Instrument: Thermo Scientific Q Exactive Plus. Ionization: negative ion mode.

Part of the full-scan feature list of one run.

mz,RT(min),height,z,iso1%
87.0087,12.42,1.1e5,-,-
695.1615,12.42,1.0e5,-,-
1167.4720,12.42,1.0e5,-,-
506.0843,12.43,5.7e5,-,-
727.1876,12.43,4.8e5,1,41
771.2362,12.43,3.9e5,1,44
815.2636,12.43,3.3e5,1,42
859.3160,12.43,2.9e5,1,51
947.3556,12.43,2.7e5,1,40
1035.4114,12.43,2.2e5,1,46
528.1049,12.43,2.0e5,-,-
557.0811,12.43,1.2e5,-,-
992.3870,12.43,1.1e5,-,-
511.2733,12.43,1.0e5,-,-
783.2371,12.43,1.0e5,1,47
739.1878,12.43,9.6e4,-,-
513.2891,12.45,9.4e5,1,29
402.2859,12.45,4.0e5,-,-
903.3448,12.45,2.7e5,1,55
651.1350,12.45,2.0e5,-,-
213.1860,12.45,1.7e5,-,-
588.3532,12.45,9.5e4,-,-
871.3167,12.45,9.4e4,-,-
305.1758,12.46,3.7e5,1,17
351.1812,12.46,2.3e5,-,-
191.1078,12.46,1.9e5,-,-
233.1035,12.46,1.3e5,-,-
189.8581,12.46,1.3e5,-,-
583.2918,12.46,1.1e5,1,36
611.3797,12.48,8.5e5,1,36
536.3592,12.48,7.9e5,1,30
215.1653,12.48,6.6e5,-,-
355.2966,12.48,2.7e5,-,-
423.2750,12.48,2.5e5,1,25
565.3363,12.48,1.9e5,1,26
480.0911,12.48,1.3e5,-,-
502.1121,12.48,9.3e4,-,-
214.8801,12.48,9.0e4,-,-
146.9659,12.49,8.2e5,-,-
454.2648,12.49,3.5e5,1,27
441.2856,12.49,1.2e5,1,22
520.3278,12.50,1.9e5,1,31
239.1653,12.50,1.9e5,-,-
622.3355,12.50,1.7e5,1,47
399.3226,12.52,5.6e5,1,24
321.2071,12.52,5.0e5,1,20
462.3224,12.52,3.6e5,-,-
327.0875,12.52,3.5e5,1,22
395.2437,12.52,2.2e5,-,-
381.2259,12.52,1.8e5,-,-
362.2913,12.52,7.0e5,1,21
482.2871,12.52,3.1e5,1,25
465.2315,12.52,2.1e5,1,30
435.2753,12.52,2.1e5,1,24
504.3080,12.52,2.0e5,1,32
535.3277,12.52,1.1e5,-,-
552.2998,12.52,8.8e4,1,29
235.9262,12.54,9.5e4,-,-
540.3367,12.55,6.0e5,1,33
185.0180,12.55,3.1e5,-,-
421.0906,12.55,1.5e5,-,-
504.3333,12.56,2.6e5,1,32
583.2566,12.56,1.5e5,-,-
404.2444,12.56,1.5e5,-,-
811.4205,12.57,3.0e5,1,41
533.3101,12.57,2.3e5,1,27
447.0836,12.57,2.3e5,1,12
550.3389,12.57,1.3e5,-,-
207.9187,12.57,9.5e4,-,-
446.2086,12.58,3.0e5,1,26
511.0959,12.58,2.6e5,-,-
494.2951,12.58,1.3e5,1,31
481.3535,12.58,1.2e5,-,-
361.1657,12.58,1.1e5,-,-
550.1068,12.58,9.0e4,-,-
443.0886,12.59,6.8e5,1,14
507.1014,12.59,5.0e5,1,17
425.1182,12.59,4.6e5,-,-
415.3178,12.59,4.4e5,1,22
513.2892,12.59,3.4e5,1,26
391.2856,12.59,2.5e5,-,-
459.2732,12.59,1.6e5,-,-
570.0967,12.59,1.4e5,-,-
528.1050,12.59,1.3e5,-,-
499.3103,12.59,1.2e5,1,26
385.0929,12.61,8.5e5,1,23
146.9660,12.61,8.5e5,-,-
449.2908,12.61,3.0e5,1,25
429.2646,12.61,2.9e5,-,-
467.3013,12.61,2.1e5,1,27
506.0843,12.61,1.5e5,-,-
521.2577,12.61,9.7e4,1,27
513.3255,12.61,8.8e4,-,-
420.2504,12.62,6.6e5,1,23
535.2001,12.62,3.0e5,1,27
287.2229,12.62,2.6e5,1,22
463.3065,12.62,2.3e5,1,31
574.3362,12.62,1.7e5,-,-
459.2601,12.62,1.4e5,1,23
321.1707,12.62,1.2e5,-,-
